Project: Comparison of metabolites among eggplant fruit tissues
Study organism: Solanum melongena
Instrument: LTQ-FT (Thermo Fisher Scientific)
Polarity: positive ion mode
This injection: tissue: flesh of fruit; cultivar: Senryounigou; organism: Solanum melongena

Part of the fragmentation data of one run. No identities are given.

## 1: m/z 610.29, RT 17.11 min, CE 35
174.17   0.035
195.14   0.137
236.10   0.082
365.28   0.126
366.36   0.045
368.22   0.108
395.40   0.036
397.26   1.000
398.24   0.198
436.24   0.125
448.30   0.897
449.31   0.224
577.30   0.229
578.39   0.077

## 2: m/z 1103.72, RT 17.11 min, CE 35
339.34   0.104
485.34   0.128
486.32   0.111
607.31   0.100
647.34   0.195
648.32   0.080
665.34   1.000
666.34   0.324
667.43   0.079
892.41   0.110
1043.48   0.357
1044.46   0.312
1083.72   0.265
1084.71   0.167

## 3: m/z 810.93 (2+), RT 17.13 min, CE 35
665.79   0.080
666.55   0.085
680.09   0.600
681.05   0.123
722.75   0.192
727.67   0.089
736.64   1.000
737.57   0.208
788.14   0.198
793.20   0.081
1065.48   0.086
1164.64   0.173
1165.65   0.120
1221.58   0.089

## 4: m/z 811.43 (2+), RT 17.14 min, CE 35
666.17   0.117
679.84   0.359
680.56   0.296
681.52   0.058
722.74   0.144
723.65   0.051
736.64   1.000
737.57   0.151
788.16   0.208
793.61   0.084
1065.62   0.072
1164.61   0.220
1165.63   0.099
1221.60   0.064

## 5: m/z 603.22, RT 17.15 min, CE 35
250.25   0.132
297.22   0.332
298.24   0.061
323.16   0.453
324.20   0.090
341.19   0.233
411.27   0.554
412.28   0.149
429.20   0.160
557.23   0.224
558.38   0.070
585.23   1.000
586.27   0.708
587.38   0.161

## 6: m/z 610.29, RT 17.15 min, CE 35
192.16   0.042
195.20   0.154
236.28   0.101
365.28   0.129
368.27   0.092
396.49   0.072
397.35   1.000
398.38   0.221
436.22   0.128
437.30   0.045
448.23   0.954
449.29   0.230
577.33   0.222
578.26   0.095

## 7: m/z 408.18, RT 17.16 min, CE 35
162.07   0.144
163.08   0.013
259.24   0.058
260.20   0.041
261.98   0.448
263.14   0.076
279.11   1.000
280.14   0.106
333.27   0.137
388.99   0.015
390.28   0.028

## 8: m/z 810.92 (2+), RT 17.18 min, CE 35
665.92   0.236
666.62   0.160
679.83   0.591
680.59   0.621
722.66   0.266
736.36   0.940
737.09   1.000
787.93   0.175
788.55   0.121
793.63   0.095
1065.54   0.153
1164.61   0.278
1165.55   0.153
1221.65   0.141

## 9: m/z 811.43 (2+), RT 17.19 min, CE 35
666.12   0.245
679.85   0.492
680.60   0.527
722.68   0.234
727.76   0.094
736.42   1.000
737.12   0.839
738.20   0.117
788.18   0.209
793.34   0.141
1065.52   0.124
1164.63   0.248
1165.62   0.187
1221.64   0.105

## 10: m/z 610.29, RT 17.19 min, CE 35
195.11   0.173
236.21   0.101
365.29   0.112
368.27   0.100
395.40   0.042
396.59   0.091
397.31   0.983
398.30   0.271
436.23   0.128
448.30   1.000
449.32   0.270
577.30   0.241
578.34   0.074
592.31   0.040

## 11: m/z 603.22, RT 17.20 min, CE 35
250.26   0.098
295.17   0.076
297.22   0.233
298.12   0.070
323.22   0.715
341.11   0.206
411.29   0.306
412.35   0.070
429.30   0.196
557.29   0.378
558.25   0.094
585.24   1.000
586.25   0.972
587.40   0.089

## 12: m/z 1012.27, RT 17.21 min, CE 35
588.08   0.266
616.20   0.291
673.17   0.326
674.15   0.167
691.12   0.767
700.02   0.302
717.13   1.000
718.24   0.307
745.09   0.699
757.04   0.272
820.15   0.222
883.36   0.343
937.22   0.407
994.26   0.179

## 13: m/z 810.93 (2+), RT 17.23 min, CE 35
666.06   0.135
667.04   0.063
680.10   0.531
680.99   0.146
722.67   0.156
736.61   1.000
737.62   0.165
788.08   0.145
793.67   0.061
1065.44   0.094
1066.53   0.068
1164.62   0.190
1165.58   0.121
1221.55   0.067

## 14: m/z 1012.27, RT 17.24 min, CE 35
588.22   0.219
616.08   0.337
673.09   0.276
674.11   0.262
691.13   0.828
692.32   0.198
717.15   1.000
718.24   0.230
745.08   0.651
820.14   0.311
883.21   0.214
937.36   0.406
938.29   0.233
995.18   0.188

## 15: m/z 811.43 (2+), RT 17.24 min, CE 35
666.14   0.293
679.87   0.617
680.55   0.564
722.68   0.322
736.37   0.984
737.12   1.000
787.89   0.172
788.58   0.195
793.63   0.106
1065.50   0.119
1066.55   0.105
1164.58   0.283
1165.55   0.220
1221.64   0.114

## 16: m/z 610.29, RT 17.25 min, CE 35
195.10   0.143
236.23   0.049
365.27   0.136
366.22   0.054
368.28   0.106
397.30   1.000
398.28   0.280
399.35   0.038
436.18   0.180
448.28   0.920
449.31   0.219
450.37   0.047
577.31   0.239
578.39   0.065

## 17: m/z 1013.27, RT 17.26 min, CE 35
530.02   0.254
571.17   0.247
588.29   0.444
616.11   0.298
673.34   0.400
691.13   1.000
692.18   0.373
717.13   0.798
718.13   0.333
745.03   0.526
757.39   0.237
820.13   0.408
883.11   0.548
937.24   0.301

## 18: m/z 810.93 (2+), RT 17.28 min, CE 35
666.07   0.171
666.91   0.059
679.86   0.353
680.52   0.304
722.72   0.171
727.72   0.068
736.61   1.000
737.63   0.218
788.05   0.149
793.16   0.152
1065.51   0.093
1164.60   0.224
1165.59   0.108
1221.54   0.123

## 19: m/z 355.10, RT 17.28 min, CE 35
145.12   0.033
163.04   1.000
164.06   0.014
193.13   0.050

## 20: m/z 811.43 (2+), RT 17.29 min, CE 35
666.07   0.157
679.86   0.384
680.73   0.340
722.39   0.060
723.09   0.127
728.13   0.057
736.62   1.000
737.64   0.201
788.07   0.207
1065.84   0.074
1164.59   0.197
1165.75   0.082
1221.57   0.070
1222.66   0.055

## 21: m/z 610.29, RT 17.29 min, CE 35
174.19   0.039
195.12   0.158
236.20   0.071
365.21   0.129
366.23   0.041
368.31   0.093
397.23   1.000
398.33   0.214
399.33   0.040
436.23   0.164
448.27   1.000
449.25   0.233
577.40   0.211
578.38   0.094

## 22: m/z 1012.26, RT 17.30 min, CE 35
588.21   0.670
589.16   0.202
616.00   0.542
673.23   0.280
691.18   0.955
692.19   0.322
717.14   1.000
745.17   0.675
746.11   0.311
883.30   0.263
938.26   0.214
940.88   0.343
977.40   0.207
994.22   0.285

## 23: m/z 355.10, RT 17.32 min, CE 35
145.15   0.036
163.06   1.000
164.12   0.021
193.07   0.014

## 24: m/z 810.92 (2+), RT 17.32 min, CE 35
666.10   0.159
679.84   0.390
680.55   0.337
722.58   0.130
727.63   0.066
736.65   1.000
737.60   0.206
788.16   0.189
1065.58   0.079
1066.61   0.059
1164.58   0.201
1165.58   0.115
1221.60   0.085
1222.55   0.071

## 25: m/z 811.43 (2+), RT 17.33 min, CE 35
666.12   0.139
680.09   0.573
681.06   0.099
722.69   0.173
727.64   0.050
736.62   1.000
737.62   0.234
788.12   0.174
793.34   0.054
1065.53   0.080
1164.57   0.178
1165.63   0.119
1221.62   0.062
1222.59   0.069

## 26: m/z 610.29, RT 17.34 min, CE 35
195.07   0.166
236.25   0.097
365.22   0.121
366.31   0.055
368.31   0.103
397.26   0.961
398.30   0.251
434.28   0.043
436.20   0.137
448.26   1.000
449.31   0.205
450.35   0.058
577.37   0.245
578.38   0.102

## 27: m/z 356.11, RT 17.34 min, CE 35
145.03   0.026
163.00   1.000
164.05   0.089

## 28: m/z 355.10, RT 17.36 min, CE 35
145.10   0.031
163.01   1.000
164.11   0.024

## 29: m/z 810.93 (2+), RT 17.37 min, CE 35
666.08   0.150
680.10   0.583
681.07   0.083
722.45   0.102
723.25   0.065
727.80   0.067
736.62   1.000
737.60   0.201
788.10   0.144
793.59   0.083
1065.59   0.082
1164.51   0.161
1165.60   0.110
1221.66   0.066

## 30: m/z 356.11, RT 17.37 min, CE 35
145.15   0.020
163.02   1.000
164.05   0.077

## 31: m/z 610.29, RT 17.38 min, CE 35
195.20   0.169
236.19   0.072
365.31   0.123
366.36   0.068
368.38   0.074
396.42   0.059
397.37   1.000
398.44   0.257
436.26   0.116
448.25   0.999
449.23   0.254
450.34   0.037
577.36   0.225
578.42   0.086

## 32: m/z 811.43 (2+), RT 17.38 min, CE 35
666.18   0.166
680.13   0.636
681.00   0.105
722.75   0.160
736.64   1.000
737.62   0.206
787.90   0.092
788.56   0.116
793.31   0.083
1065.61   0.079
1066.59   0.053
1164.61   0.164
1165.64   0.120
1221.71   0.063

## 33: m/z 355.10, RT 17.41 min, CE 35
145.03   0.032
163.03   1.000

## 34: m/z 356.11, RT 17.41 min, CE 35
145.17   0.026
163.07   1.000
164.06   0.082

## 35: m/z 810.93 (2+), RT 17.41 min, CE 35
666.17   0.158
679.82   0.424
680.56   0.307
722.38   0.133
723.17   0.074
736.66   1.000
737.56   0.209
788.20   0.145
793.14   0.087
994.48   0.057
1065.54   0.060
1164.58   0.168
1165.51   0.119
1221.58   0.089

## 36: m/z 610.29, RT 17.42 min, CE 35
195.18   0.163
236.23   0.079
365.22   0.126
366.30   0.049
368.36   0.113
396.65   0.096
397.30   0.939
398.32   0.228
436.28   0.145
448.30   1.000
449.30   0.271
577.30   0.222
578.30   0.090
592.40   0.054

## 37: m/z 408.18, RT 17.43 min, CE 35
144.09   0.080
161.20   0.103
162.10   0.115
244.17   0.020
259.22   0.265
260.17   0.226
261.30   0.141
262.18   0.279
263.16   0.039
279.19   1.000
280.18   0.094
333.24   0.037
390.27   0.035
391.17   0.020

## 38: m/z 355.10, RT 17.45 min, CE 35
145.09   0.036
163.01   1.000
164.06   0.031

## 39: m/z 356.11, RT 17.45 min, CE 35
145.13   0.034
163.00   1.000
164.04   0.083

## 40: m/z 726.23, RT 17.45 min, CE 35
259.11   0.075
334.09   0.034
355.08   1.000
371.74   0.395
453.67   0.125
464.40   0.103
497.15   0.049
569.11   0.116
608.41   0.100
629.64   0.212
677.35   0.331
692.91   0.033
709.36   0.065

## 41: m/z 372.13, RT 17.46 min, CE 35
129.17   0.013
178.98   0.033
355.11   1.000

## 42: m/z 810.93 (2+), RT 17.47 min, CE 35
666.04   0.186
680.11   0.550
681.03   0.166
722.56   0.130
736.66   1.000
737.59   0.224
787.74   0.068
788.45   0.154
793.16   0.091
1065.60   0.075
1164.60   0.191
1165.69   0.109
1221.58   0.077
1222.69   0.060

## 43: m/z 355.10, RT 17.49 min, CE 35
145.08   0.034
163.05   1.000
164.02   0.036

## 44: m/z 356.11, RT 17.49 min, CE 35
145.11   0.025
163.08   1.000
164.05   0.092

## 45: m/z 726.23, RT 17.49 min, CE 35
321.45   0.016
355.00   1.000
370.21   0.059
371.76   0.244
498.04   0.014
516.13   0.041
533.04   0.038
549.53   0.046
646.90   0.039
662.41   0.055
693.46   0.018
709.07   0.185
710.63   0.015

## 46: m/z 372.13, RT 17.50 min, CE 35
133.16   0.031
179.17   0.081
195.19   0.032
209.24   0.023
210.22   0.018
244.04   0.030
259.13   0.038
260.38   0.024
283.19   0.025
309.04   0.017
327.21   0.038
328.84   0.024
343.24   0.028
354.95   1.000

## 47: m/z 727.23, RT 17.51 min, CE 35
355.13   0.955
356.21   0.132
371.77   0.606
372.37   0.232
374.14   0.113
429.40   0.059
516.91   0.105
542.42   0.070
551.14   1.000
684.40   0.076
708.49   0.204
709.10   0.527
710.33   0.249
711.48   0.073

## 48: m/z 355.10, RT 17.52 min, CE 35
145.21   0.034
163.08   1.000
164.12   0.027

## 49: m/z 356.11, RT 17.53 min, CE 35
145.07   0.029
163.10   1.000
164.09   0.084

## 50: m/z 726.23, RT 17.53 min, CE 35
323.19   0.026
324.30   0.046
355.08   1.000
371.89   0.356
477.29   0.027
487.09   0.039
517.08   0.531
517.83   0.024
533.42   0.027
691.06   0.306
692.16   0.279
707.03   0.064
707.79   0.180
708.96   0.825

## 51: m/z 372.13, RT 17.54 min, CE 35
111.07   0.036
128.88   0.045
130.15   0.019
132.91   0.022
146.80   0.044
179.31   0.054
209.12   0.058
283.24   0.050
313.20   0.018
327.25   0.085
335.11   0.069
344.83   0.014
353.18   0.095
354.92   1.000

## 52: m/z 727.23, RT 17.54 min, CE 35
355.09   0.609
356.23   0.069
371.53   0.139
374.38   0.042
402.17   0.033
517.29   0.233
518.15   0.031
551.07   0.549
691.31   0.179
692.13   0.054
708.40   0.231
709.04   1.000
710.19   0.223
710.98   0.026

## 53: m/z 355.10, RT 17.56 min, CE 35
145.05   0.037
163.08   1.000
164.15   0.033

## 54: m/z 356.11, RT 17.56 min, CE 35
145.07   0.028
163.03   1.000
164.07   0.080

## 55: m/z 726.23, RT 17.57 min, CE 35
296.19   0.038
354.39   0.129
355.11   0.469
371.72   0.092
496.36   0.039
499.39   0.030
516.45   0.088
517.20   0.671
518.22   0.039
599.59   0.033
691.05   0.210
692.11   0.088
708.97   1.000
710.13   0.068

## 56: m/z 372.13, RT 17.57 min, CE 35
151.10   0.072
177.11   0.056
179.18   0.073
197.40   0.088
283.43   0.113
295.38   0.062
309.39   0.050
316.41   0.058
327.38   0.141
329.49   0.212
340.30   0.055
352.86   0.276
355.03   1.000
356.19   0.045

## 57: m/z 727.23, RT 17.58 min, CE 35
355.01   0.732
371.69   0.363
499.13   0.054
517.07   0.210
518.09   0.103
546.22   0.043
551.16   0.484
598.95   0.069
691.21   0.262
692.12   0.054
708.23   0.074
709.09   1.000
710.15   0.325
711.13   0.070

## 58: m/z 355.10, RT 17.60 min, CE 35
145.18   0.035
163.09   1.000
164.09   0.022

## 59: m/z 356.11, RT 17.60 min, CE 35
145.16   0.027
163.09   1.000
164.09   0.086

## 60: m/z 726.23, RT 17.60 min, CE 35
355.10   1.000
371.16   0.099
371.89   0.162
516.73   0.641
517.38   0.066
549.49   0.051
598.69   0.054
663.29   0.079
691.05   0.355
691.91   0.343
707.12   0.062
708.37   0.290
709.01   0.837
709.82   0.051

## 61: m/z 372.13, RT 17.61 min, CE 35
158.04   0.033
162.96   0.035
164.20   0.016
240.09   0.014
241.04   0.023
253.36   0.067
258.22   0.220
268.12   0.035
268.86   0.132
285.52   0.022
320.16   0.052
353.30   0.031
355.04   1.000

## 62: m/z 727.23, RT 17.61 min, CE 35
355.04   1.000
371.79   0.467
374.21   0.044
517.20   0.090
518.13   0.032
527.79   0.035
551.13   0.754
564.55   0.033
571.25   0.032
598.92   0.049
691.12   0.119
692.13   0.084
708.92   0.882
710.15   0.203

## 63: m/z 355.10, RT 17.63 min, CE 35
145.06   0.036
163.06   1.000
164.04   0.022
193.19   0.011

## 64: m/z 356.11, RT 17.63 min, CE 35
145.10   0.030
163.02   1.000
164.07   0.082

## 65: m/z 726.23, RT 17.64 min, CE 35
325.28   0.065
355.08   1.000
359.00   0.068
371.76   0.191
514.91   0.123
515.72   0.224
517.38   0.140
598.77   0.081
652.44   0.067
679.33   0.083
683.32   0.177
690.92   0.332
707.65   0.306
708.96   0.815

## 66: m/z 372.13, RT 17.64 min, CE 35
179.24   0.018
193.13   0.015
199.31   0.015
209.10   0.018
241.08   0.022
259.06   0.081
281.62   0.012
309.29   0.015
327.21   0.015
334.57   0.018
340.46   0.013
353.18   0.034
355.06   1.000
361.76   0.025

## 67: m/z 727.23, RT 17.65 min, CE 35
355.04   0.921
356.11   0.099
371.78   0.357
372.69   0.068
517.07   0.177
517.97   0.050
551.17   1.000
552.01   0.034
585.47   0.035
682.60   0.048
691.22   0.058
693.44   0.035
708.94   0.408
709.73   0.154

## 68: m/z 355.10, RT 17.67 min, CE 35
145.08   0.034
163.07   1.000
164.09   0.030
193.08   0.011

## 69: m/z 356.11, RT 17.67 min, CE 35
145.06   0.030
163.10   1.000
164.11   0.082
193.12   0.011

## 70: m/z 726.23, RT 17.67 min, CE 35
259.30   0.025
354.54   0.207
355.22   1.000
370.35   0.061
372.18   0.105
513.50   0.040
530.23   0.014
534.74   0.024
549.71   0.081
551.26   0.035
576.63   0.041
707.42   0.055
709.17   0.144

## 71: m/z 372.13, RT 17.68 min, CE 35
241.04   0.013
355.02   1.000
356.13   0.012
362.37   0.014

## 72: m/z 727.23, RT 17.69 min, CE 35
355.10   0.662
356.42   0.028
371.36   0.083
372.03   0.123
372.93   0.036
387.44   0.025
453.64   0.036
518.21   0.045
551.08   1.000
551.69   0.049
552.32   0.051
566.25   0.047
612.76   0.046
708.49   0.049

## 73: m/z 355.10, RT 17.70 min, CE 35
145.12   0.037
163.07   1.000
164.10   0.023
193.10   0.011

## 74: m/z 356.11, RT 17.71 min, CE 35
145.02   0.028
163.03   1.000
164.15   0.086

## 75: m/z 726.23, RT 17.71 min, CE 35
245.51   0.260
341.07   0.075
349.26   0.144
355.17   1.000
371.92   0.394
379.17   0.070
514.10   0.061
558.22   0.046
629.92   0.191
665.25   0.222
693.54   0.043
707.05   0.076
707.95   0.213
709.16   0.168

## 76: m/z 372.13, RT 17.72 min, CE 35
129.07   0.015
258.94   0.013
327.28   0.013
334.97   0.011
353.15   0.013
354.96   1.000

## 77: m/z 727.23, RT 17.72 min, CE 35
339.40   0.020
355.11   0.433
355.95   0.027
371.89   0.067
372.60   0.023
410.93   0.020
551.31   1.000
558.25   0.021
565.49   0.020
586.27   0.023
655.06   0.043
698.53   0.044
708.98   0.052
710.04   0.042

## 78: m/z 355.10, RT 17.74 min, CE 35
145.14   0.031
163.06   1.000
164.11   0.027

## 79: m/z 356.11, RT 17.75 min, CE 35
145.04   0.027
163.05   1.000
164.09   0.073

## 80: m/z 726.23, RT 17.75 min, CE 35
355.20   0.154
516.28   0.123
523.65   0.113
548.91   0.239
562.88   0.140
616.70   0.165
620.80   0.529
621.91   0.309
638.03   0.126
642.18   0.122
694.56   0.143
698.65   0.122
707.53   1.000
708.20   0.416

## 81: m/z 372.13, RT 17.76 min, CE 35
129.09   0.011
133.09   0.018
255.38   0.013
321.27   0.011
353.20   0.014
354.35   0.062
355.06   1.000

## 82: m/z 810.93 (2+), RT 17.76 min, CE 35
666.17   0.243
680.13   0.974
680.93   0.104
722.63   0.285
736.42   1.000
737.11   0.804
737.94   0.078
787.93   0.135
788.65   0.178
793.41   0.137
1065.54   0.126
1164.57   0.369
1165.60   0.250
1221.48   0.114

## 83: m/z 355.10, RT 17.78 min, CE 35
145.06   0.031
163.05   1.000
164.12   0.034

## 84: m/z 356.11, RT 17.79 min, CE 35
145.02   0.031
163.06   1.000
164.04   0.086

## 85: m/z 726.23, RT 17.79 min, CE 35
354.90   0.105
487.88   0.109
516.10   0.254
532.23   0.067
555.03   0.096
574.38   0.035
586.66   0.088
629.56   0.049
661.73   0.049
682.48   0.039
702.96   0.041
706.61   0.078
707.81   1.000
708.99   0.078

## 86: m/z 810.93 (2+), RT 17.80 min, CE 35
665.84   0.123
666.47   0.090
680.12   0.625
680.95   0.150
722.73   0.116
736.65   1.000
737.50   0.214
787.89   0.061
788.68   0.139
793.80   0.062
1065.51   0.077
1164.55   0.180
1165.54   0.141
1221.58   0.092

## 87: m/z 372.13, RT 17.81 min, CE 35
128.98   0.016
133.16   0.046
177.11   0.028
221.12   0.015
268.59   0.013
274.66   0.020
321.72   0.021
327.10   0.014
334.24   0.013
341.34   0.015
354.99   1.000
355.69   0.015
361.84   0.030
363.25   0.027

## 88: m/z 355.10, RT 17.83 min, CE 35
145.16   0.034
163.09   1.000
164.08   0.027

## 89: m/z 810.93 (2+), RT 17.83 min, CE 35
665.89   0.110
666.72   0.098
680.10   0.580
681.04   0.193
722.39   0.121
723.20   0.120
736.63   1.000
737.57   0.206
788.21   0.196
793.27   0.088
1065.59   0.090
1164.59   0.194
1165.60   0.111
1221.54   0.066

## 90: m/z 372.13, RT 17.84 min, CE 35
133.15   0.151
146.96   0.025
163.26   0.032
177.27   0.075
221.06   0.035
265.11   0.036
272.41   0.032
327.34   0.074
333.88   0.022
334.80   0.047
337.34   0.019
354.38   0.042
355.13   1.000
362.35   0.058

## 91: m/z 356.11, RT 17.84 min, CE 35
145.10   0.029
163.03   1.000
164.05   0.088
